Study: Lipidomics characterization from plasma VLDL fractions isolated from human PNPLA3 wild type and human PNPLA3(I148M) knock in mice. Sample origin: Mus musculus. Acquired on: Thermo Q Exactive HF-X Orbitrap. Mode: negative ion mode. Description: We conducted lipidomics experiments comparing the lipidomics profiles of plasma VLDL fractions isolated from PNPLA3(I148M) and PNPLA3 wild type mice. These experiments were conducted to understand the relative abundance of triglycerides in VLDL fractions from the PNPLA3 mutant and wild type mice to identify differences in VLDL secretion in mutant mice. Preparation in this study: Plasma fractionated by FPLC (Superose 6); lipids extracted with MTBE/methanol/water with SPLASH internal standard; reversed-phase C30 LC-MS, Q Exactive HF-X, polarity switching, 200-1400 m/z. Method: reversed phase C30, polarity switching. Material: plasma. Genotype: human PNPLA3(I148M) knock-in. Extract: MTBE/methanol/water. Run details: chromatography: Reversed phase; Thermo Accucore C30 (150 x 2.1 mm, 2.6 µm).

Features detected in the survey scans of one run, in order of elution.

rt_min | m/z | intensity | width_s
13.14 | 554.9393 | 6.5e4 | 20
13.14 | 273.1204 | 6.2e4 | 4
13.15 | 455.4113 | 9.3e4 | 50
13.15 | 481.4631 | 5.9e4 | 7
13.16 | 538.9265 | 1.6e5 | 22
13.16 | 224.9410 | 1.3e5 | 30
13.16 | 624.8591 | 1.2e5 | 25
13.16 | 455.1515 | 1.1e5 | 29
13.16 | 638.8128 | 9.4e4 | 31
13.16 | 576.8825 | 7.9e4 | 23
13.16 | 472.9106 | 7.5e4 | 12
13.18 | 472.9361 | 1.4e5 | 10
13.18 | 317.0968 | 1.1e5 | 22
13.18 | 466.9448 | 1.0e5 | 21
13.18 | 315.0820 | 8.3e4 | 10
13.18 | 230.0413 | 7.8e4 | 53
13.18 | 632.8829 | 7.7e4 | 12
13.18 | 490.8590 | 6.8e4 | 10
13.18 | 383.1190 | 6.7e4 | 5
13.18 | 548.9482 | 5.1e4 | 10
13.19 | 552.8774 | 2.0e5 | 15
13.19 | 538.8612 | 1.9e5 | 15
13.19 | 550.8800 | 1.7e5 | 10
13.19 | 536.9295 | 1.7e5 | 19
13.19 | 369.1031 | 1.5e5 | 18
13.19 | 787.5771 | 1.5e5 | 11
13.19 | 443.1514 | 1.4e5 | 27
13.19 | 880.6171 | 1.3e5 | 10
13.19 | 287.0985 | 1.3e5 | 34
13.19 | 500.9066 | 1.2e5 | 12
13.19 | 456.8980 | 1.2e5 | 11
13.19 | 540.8583 | 1.2e5 | 13
13.19 | 688.9581 | 1.2e5 | 21
13.19 | 457.1670 | 1.1e5 | 16
13.19 | 556.8711 | 1.1e5 | 12
13.19 | 492.8563 | 1.1e5 | 12
13.19 | 287.0694 | 1.0e5 | 40
13.19 | 610.8429 | 9.0e4 | 30
13.19 | 486.9524 | 8.8e4 | 16
13.19 | 508.8937 | 8.7e4 | 20
13.19 | 690.9555 | 8.7e4 | 12
13.19 | 572.8213 | 7.7e4 | 8
13.19 | 399.1502 | 7.6e4 | 11
13.19 | 314.1090 | 6.8e4 | 8
13.19 | 474.9333 | 6.4e4 | 8
13.19 | 470.9138 | 4.5e4 | 9
13.21 | 554.8740 | 1.6e5 | 12
13.21 | 864.5877 | 1.4e5 | 8
13.21 | 536.8642 | 1.4e5 | 13
13.21 | 482.9578 | 1.4e5 | 16
13.21 | 355.0873 | 1.2e5 | 18
13.21 | 770.9612 | 1.2e5 | 14
13.21 | 552.9426 | 1.1e5 | 23
13.21 | 514.9214 | 1.0e5 | 12
13.21 | 458.8948 | 1.0e5 | 15
13.21 | 218.0780 | 1.0e5 | 46
13.21 | 586.8379 | 9.1e4 | 11
13.21 | 494.8526 | 8.1e4 | 10
13.21 | 588.8354 | 8.0e4 | 14
13.21 | 499.4360 | 7.8e4 | 6
13.21 | 948.6048 | 7.7e4 | 10
13.21 | 506.8731 | 7.2e4 | 9
13.21 | 460.8917 | 6.6e4 | 9
13.21 | 548.8827 | 6.4e4 | 17
13.21 | 241.0942 | 5.2e4 | 9
13.22 | 244.1136 | 1.8e5 | 13
13.22 | 372.1138 | 1.8e5 | 19
13.22 | 1001.5677 | 1.4e5 | 13
13.22 | 507.2074 | 1.4e5 | 15
13.22 | 550.9451 | 1.2e5 | 29
13.22 | 927.5638 | 1.2e5 | 10
13.22 | 793.6307 | 1.1e5 | 12
13.22 | 582.9095 | 1.1e5 | 28
13.22 | 253.1447 | 9.9e4 | 41
13.22 | 534.9316 | 9.8e4 | 11
13.22 | 658.8199 | 9.8e4 | 15
13.22 | 844.9489 | 9.6e4 | 8
13.22 | 995.5506 | 7.7e4 | 7
13.22 | 341.1081 | 7.3e4 | 9
13.22 | 301.5249 | 6.6e4 | 15
13.22 | 527.4670 | 6.3e4 | 10
13.24 | 540.9236 | 9.1e4 | 16
13.24 | 542.8546 | 8.4e4 | 8
13.24 | 357.0775 | 7.8e4 | 5
13.24 | 230.0973 | 6.9e4 | 9
13.24 | 480.9603 | 6.5e4 | 13
13.25 | 618.8678 | 1.9e5 | 24
13.25 | 236.9297 | 1.0e5 | 19
13.25 | 427.1563 | 1.0e5 | 14
13.25 | 425.4005 | 9.5e4 | 39
13.25 | 245.9888 | 9.3e4 | 14
13.25 | 301.1150 | 6.6e4 | 6
13.25 | 202.9177 | 6.4e4 | 5
13.25 | 209.1541 | 6.0e4 | 13
13.27 | 312.9113 | 1.9e5 | 9
13.27 | 562.8746 | 1.4e5 | 16
13.27 | 303.9139 | 1.4e5 | 7
13.27 | 738.5877 | 1.0e5 | 12
13.27 | 331.1128 | 9.8e4 | 18
13.27 | 247.7946 | 9.2e4 | 27
13.27 | 413.0907 | 8.8e4 | 20
13.27 | 481.4631 | 8.7e4 | 6
13.27 | 485.1618 | 6.6e4 | 8
13.28 | 396.8913 | 1.4e5 | 6
13.28 | 243.0602 | 1.1e5 | 27
13.28 | 290.1194 | 9.7e4 | 35
13.28 | 325.1843 | 9.3e4 | 24
13.28 | 467.4475 | 8.6e4 | 12
13.28 | 642.8071 | 8.4e4 | 49
13.28 | 602.8540 | 8.1e4 | 33
13.28 | 299.9189 | 8.0e4 | 16
13.28 | 398.8866 | 6.0e4 | 9
13.29 | 654.8256 | 1.6e5 | 41
13.29 | 300.0814 | 1.1e5 | 18
13.29 | 590.8978 | 8.2e4 | 18
13.29 | 285.9096 | 6.8e4 | 6
13.31 | 267.0679 | 1.5e5 | 50
13.31 | 621.8676 | 5.7e4 | 6
13.32 | 262.9895 | 7.4e4 | 13
13.32 | 227.0279 | 5.8e4 | 7
13.34 | 367.1350 | 1.6e5 | 31
13.34 | 573.8911 | 6.9e4 | 21
13.34 | 522.9108 | 5.7e4 | 6
13.35 | 248.8303 | 1.2e5 | 11
13.35 | 200.9190 | 7.6e4 | 17
13.35 | 212.9650 | 5.4e4 | 11
13.35 | 301.5243 | 5.3e4 | 10
13.37 | 311.1690 | 8.9e4 | 81
13.37 | 640.8103 | 7.7e4 | 40
13.38 | 342.0533 | 7.1e4 | 10
13.40 | 231.0484 | 7.5e4 | 31
13.41 | 358.0863 | 6.8e4 | 6
13.43 | 249.9638 | 1.4e5 | 20
13.43 | 248.9321 | 1.3e5 | 6
13.43 | 719.5875 | 9.4e4 | 10
13.43 | 339.9043 | 8.5e4 | 27
13.43 | 216.1177 | 7.7e4 | 22
13.43 | 285.9094 | 5.6e4 | 8
13.44 | 735.5822 | 9.2e4 | 23
13.46 | 353.9548 | 9.2e4 | 7
13.46 | 346.9975 | 8.2e4 | 10
13.46 | 701.5853 | 6.9e4 | 20
13.46 | 208.0494 | 6.6e4 | 10
13.46 | 212.9876 | 4.1e4 | 11
13.50 | 708.5467 | 1.1e5 | 7
13.50 | 304.9142 | 1.0e5 | 51
13.52 | 249.2148 | 8.6e4 | 7
13.52 | 540.9239 | 6.2e4 | 10
13.53 | 371.9016 | 5.9e4 | 8
13.53 | 294.1791 | 5.5e4 | 12
13.55 | 235.9192 | 7.2e4 | 19
13.55 | 616.8706 | 6.1e4 | 11
13.56 | 344.0908 | 5.6e4 | 10
13.56 | 202.9177 | 5.1e4 | 15
13.56 | 229.1079 | 4.9e4 | 6
13.58 | 652.8288 | 1.1e5 | 43
13.58 | 838.9485 | 1.1e5 | 10
13.58 | 245.9889 | 6.8e4 | 11
13.58 | 301.1150 | 6.6e4 | 27
13.58 | 301.5272 | 6.2e4 | 9
13.58 | 311.0476 | 5.7e4 | 10
13.59 | 237.0756 | 8.0e4 | 63
13.59 | 562.8749 | 7.5e4 | 4
13.59 | 399.9600 | 7.2e4 | 34
13.61 | 396.8914 | 8.3e4 | 6
13.64 | 224.9360 | 1.4e5 | 50
13.64 | 403.0930 | 9.1e4 | 27
13.64 | 414.1249 | 6.7e4 | 4
13.65 | 770.9596 | 7.1e4 | 5
13.69 | 249.0092 | 1.9e5 | 8
13.71 | 278.1109 | 9.0e4 | 19
13.71 | 346.9974 | 8.5e4 | 38
13.71 | 357.1529 | 6.7e4 | 11
13.72 | 362.9413 | 7.9e4 | 27
13.74 | 219.0983 | 7.1e4 | 27
13.75 | 248.8303 | 1.1e5 | 13
13.75 | 702.5087 | 9.3e4 | 13
13.75 | 224.9396 | 8.9e4 | 12
13.77 | 756.9451 | 8.5e4 | 8
13.77 | 235.9192 | 8.2e4 | 8
13.77 | 455.4109 | 6.1e4 | 13
13.77 | 227.0279 | 5.4e4 | 5
13.80 | 358.8992 | 1.5e5 | 26
13.80 | 314.9090 | 7.1e4 | 11
13.81 | 350.8674 | 1.7e5 | 11
13.81 | 610.8427 | 6.2e4 | 14
13.84 | 249.9637 | 1.3e5 | 24
13.84 | 825.6351 | 8.7e4 | 9
13.86 | 562.8742 | 1.4e5 | 14
13.86 | 312.9111 | 1.4e5 | 10
13.86 | 236.9297 | 1.3e5 | 26
13.86 | 225.8970 | 1.2e5 | 8
13.86 | 248.7298 | 1.2e5 | 10
13.86 | 481.4634 | 6.7e4 | 13
13.87 | 453.4315 | 1.0e5 | 36
13.87 | 652.8289 | 8.9e4 | 31
13.87 | 299.9190 | 8.8e4 | 13
13.87 | 301.5246 | 5.1e4 | 10
13.89 | 249.9639 | 1.1e5 | 16
13.89 | 285.9092 | 7.4e4 | 17
13.89 | 202.9178 | 5.9e4 | 16
13.89 | 840.9459 | 5.8e4 | 10
13.89 | 208.0492 | 4.9e4 | 7
13.90 | 287.0692 | 5.2e4 | 4
13.91 | 500.9067 | 6.3e4 | 11
13.91 | 371.1686 | 4.6e4 | 7
13.93 | 362.9417 | 8.0e4 | 9
13.93 | 439.8888 | 7.9e4 | 7
13.93 | 371.9016 | 6.4e4 | 9
13.93 | 415.9252 | 5.6e4 | 5
13.96 | 799.6107 | 6.6e4 | 7
13.96 | 642.8070 | 6.4e4 | 7
13.96 | 610.8424 | 6.1e4 | 11
13.97 | 339.9043 | 7.7e4 | 22
13.97 | 443.1511 | 6.7e4 | 12
13.99 | 878.5922 | 8.7e4 | 6
13.99 | 235.9192 | 6.1e4 | 8
14.00 | 372.1273 | 6.8e4 | 13
14.00 | 536.8640 | 6.4e4 | 4
14.00 | 306.9194 | 6.2e4 | 9
14.02 | 301.5276 | 5.7e4 | 5
14.03 | 582.9089 | 7.1e4 | 24
14.03 | 231.0483 | 6.3e4 | 11
14.03 | 492.8563 | 4.6e4 | 5
14.05 | 249.2141 | 9.1e4 | 6
14.05 | 467.9479 | 7.4e4 | 8
14.06 | 202.9179 | 6.8e4 | 5
14.08 | 253.1447 | 8.4e4 | 30
14.08 | 355.0870 | 7.9e4 | 16
14.08 | 455.1515 | 5.9e4 | 12
14.08 | 227.0278 | 4.9e4 | 10
14.09 | 247.7946 | 9.7e4 | 45
14.09 | 317.0966 | 7.2e4 | 19
14.11 | 224.9366 | 1.3e5 | 18
14.11 | 290.1194 | 8.6e4 | 25
14.11 | 278.1108 | 8.4e4 | 7
14.11 | 616.8702 | 7.0e4 | 17
14.11 | 472.9352 | 5.9e4 | 5
14.12 | 805.5798 | 1.0e5 | 13
14.12 | 262.9895 | 8.1e4 | 34
14.12 | 814.6017 | 7.9e4 | 31
14.12 | 396.8916 | 7.6e4 | 8
14.12 | 550.9447 | 6.2e4 | 12
14.12 | 358.0869 | 6.1e4 | 9
14.16 | 484.9547 | 1.0e5 | 8
14.18 | 202.9178 | 6.4e4 | 9
14.19 | 219.0983 | 6.7e4 | 13
14.19 | 301.5249 | 6.5e4 | 20
14.21 | 285.9093 | 8.5e4 | 14
14.21 | 228.9053 | 8.4e4 | 25
14.21 | 362.9416 | 7.0e4 | 13
14.21 | 735.5815 | 6.3e4 | 8
14.22 | 350.8676 | 1.1e5 | 11
14.24 | 481.4633 | 7.4e4 | 8
14.25 | 770.9603 | 6.5e4 | 11
14.25 | 264.9343 | 6.0e4 | 9
14.27 | 231.0482 | 5.2e4 | 5
14.28 | 709.6470 | 9.9e4 | 21
14.28 | 227.0280 | 8.1e4 | 7
14.28 | 688.9569 | 7.6e4 | 13
14.28 | 278.1108 | 7.0e4 | 12
14.28 | 372.1270 | 6.0e4 | 8
14.30 | 540.8577 | 9.0e4 | 37
14.30 | 443.1512 | 7.8e4 | 41
14.30 | 552.9424 | 7.2e4 | 26
14.30 | 230.0973 | 5.6e4 | 6
14.31 | 248.7297 | 1.2e5 | 12
14.31 | 262.9894 | 1.1e5 | 33
14.31 | 250.1602 | 1.1e5 | 46
14.33 | 413.0900 | 5.1e4 | 7
14.34 | 248.9290 | 1.1e5 | 4
14.34 | 411.3847 | 8.8e4 | 39
14.34 | 814.6015 | 8.7e4 | 40
14.34 | 642.8069 | 8.0e4 | 14
14.34 | 731.6225 | 6.6e4 | 7
14.34 | 658.8193 | 5.8e4 | 16
14.36 | 425.4003 | 1.2e5 | 28
14.36 | 550.8797 | 1.0e5 | 8
14.36 | 550.9447 | 8.8e4 | 23
14.37 | 484.9549 | 9.7e4 | 34
14.37 | 372.9014 | 8.3e4 | 8
14.39 | 299.9190 | 7.7e4 | 34
14.39 | 346.9973 | 7.5e4 | 9
14.39 | 649.5147 | 6.3e4 | 9
14.40 | 259.9358 | 7.7e4 | 14
14.40 | 602.8534 | 7.0e4 | 15
14.40 | 640.8102 | 6.8e4 | 15
14.42 | 854.5925 | 1.6e5 | 10
14.42 | 315.0819 | 7.9e4 | 27
14.42 | 357.1526 | 7.3e4 | 14
14.43 | 304.9143 | 1.0e5 | 75
14.43 | 582.8816 | 7.8e4 | 56
14.43 | 231.1101 | 6.4e4 | 4
14.44 | 652.8287 | 8.6e4 | 43
14.46 | 224.9322 | 1.4e5 | 29
14.46 | 285.9092 | 9.6e4 | 32
14.47 | 1045.8600 | 1.2e5 | 8
14.47 | 500.9067 | 8.0e4 | 30
14.47 | 227.0279 | 6.3e4 | 23
14.47 | 581.5271 | 5.5e4 | 5
14.47 | 636.8774 | 5.1e4 | 7
14.49 | 229.0505 | 9.5e4 | 8
14.49 | 396.8912 | 9.0e4 | 23
14.49 | 339.9044 | 8.1e4 | 7
14.50 | 237.0757 | 8.8e4 | 18
14.50 | 342.0533 | 8.2e4 | 8
14.50 | 640.6257 | 7.8e4 | 4
14.50 | 245.9889 | 6.8e4 | 10
14.50 | 588.8346 | 5.1e4 | 7
14.52 | 1044.8569 | 1.3e5 | 11
14.52 | 1110.8790 | 9.8e4 | 6
14.52 | 701.5849 | 9.1e4 | 32
14.53 | 688.9573 | 9.3e4 | 26
14.53 | 300.0814 | 9.2e4 | 21
14.53 | 616.8700 | 7.6e4 | 9
14.53 | 399.9599 | 5.2e4 | 6
14.55 | 353.9546 | 9.8e4 | 31
14.55 | 536.8637 | 8.1e4 | 27
14.55 | 358.0864 | 7.3e4 | 10
14.55 | 329.1584 | 6.9e4 | 9
14.55 | 230.0414 | 6.8e4 | 65
14.55 | 472.9357 | 6.0e4 | 13
14.56 | 1075.8853 | 1.1e5 | 5
14.56 | 346.9974 | 7.5e4 | 13
14.56 | 386.1297 | 7.2e4 | 7
14.58 | 232.9318 | 8.7e4 | 26
14.58 | 413.0906 | 5.9e4 | 12
14.59 | 610.8421 | 9.2e4 | 26
14.61 | 311.1690 | 8.3e4 | 47
14.61 | 235.9192 | 7.6e4 | 11
14.61 | 372.9014 | 7.0e4 | 8
14.64 | 248.8304 | 1.1e5 | 26
14.65 | 248.7299 | 1.2e5 | 19
14.65 | 278.1110 | 7.0e4 | 12
14.65 | 306.9194 | 6.4e4 | 9
14.66 | 224.9350 | 1.1e5 | 17
14.66 | 735.5827 | 7.8e4 | 18
14.68 | 831.5965 | 9.4e4 | 16
14.68 | 294.1794 | 6.2e4 | 7
14.69 | 231.1100 | 6.6e4 | 18
14.71 | 582.9085 | 7.4e4 | 13
14.71 | 339.9046 | 7.2e4 | 11
14.71 | 640.8102 | 6.7e4 | 18
14.71 | 616.8704 | 5.5e4 | 6
14.72 | 249.1176 | 1.0e5 | 84
14.72 | 209.1541 | 6.1e4 | 22
14.74 | 719.5868 | 7.7e4 | 11
14.74 | 550.9454 | 7.2e4 | 5
14.74 | 467.9484 | 5.5e4 | 6
14.77 | 709.6473 | 8.3e4 | 14
14.77 | 735.5822 | 7.8e4 | 4
14.78 | 224.9297 | 1.4e5 | 23
14.78 | 472.9358 | 7.9e4 | 13
14.80 | 372.1271 | 7.0e4 | 20
14.80 | 455.4111 | 6.9e4 | 39
14.83 | 219.0984 | 6.1e4 | 11
14.84 | 362.9414 | 9.8e4 | 53
14.84 | 369.1029 | 8.5e4 | 70
14.84 | 216.1177 | 7.2e4 | 31
14.84 | 329.1583 | 7.1e4 | 7
14.84 | 690.9547 | 6.3e4 | 7
14.84 | 770.9614 | 5.7e4 | 13
14.86 | 495.4785 | 7.5e4 | 10
14.86 | 658.8193 | 6.0e4 | 19
14.87 | 756.9456 | 8.9e4 | 31
14.87 | 396.8912 | 8.0e4 | 18
14.87 | 511.4734 | 6.4e4 | 4
14.89 | 287.0694 | 9.3e4 | 46
14.89 | 582.8818 | 8.7e4 | 7
14.89 | 232.9319 | 5.8e4 | 4
14.90 | 742.5396 | 1.3e5 | 9
14.90 | 688.9576 | 7.8e4 | 14
14.90 | 312.9113 | 7.6e4 | 9
14.90 | 339.9045 | 6.7e4 | 6
14.91 | 248.9377 | 1.6e5 | 26
14.93 | 550.9451 | 7.9e4 | 15
14.93 | 507.2071 | 7.6e4 | 23
14.94 | 249.9636 | 1.4e5 | 6
14.96 | 224.9317 | 1.3e5 | 22
14.96 | 247.7947 | 9.5e4 | 35
14.96 | 290.1194 | 7.9e4 | 16
14.96 | 602.8530 | 7.2e4 | 9
14.97 | 219.0984 | 7.0e4 | 16
14.99 | 482.9575 | 7.9e4 | 23
14.99 | 306.9194 | 7.4e4 | 12
15.00 | 538.9262 | 9.1e4 | 27
15.00 | 317.0966 | 8.9e4 | 47
15.00 | 232.9319 | 8.4e4 | 19
15.00 | 231.0485 | 6.8e4 | 13
15.02 | 253.1447 | 1.1e5 | 58
15.02 | 582.9084 | 8.2e4 | 27
15.02 | 301.5250 | 7.6e4 | 22
15.02 | 610.8423 | 7.1e4 | 5
15.02 | 346.9971 | 6.0e4 | 7
15.03 | 440.8894 | 4.9e4 | 6
15.05 | 312.9109 | 8.9e4 | 5
15.05 | 260.9160 | 6.0e4 | 5
15.05 | 495.4793 | 6.0e4 | 8
15.06 | 560.8755 | 1.6e5 | 4
15.06 | 280.0899 | 8.1e4 | 26
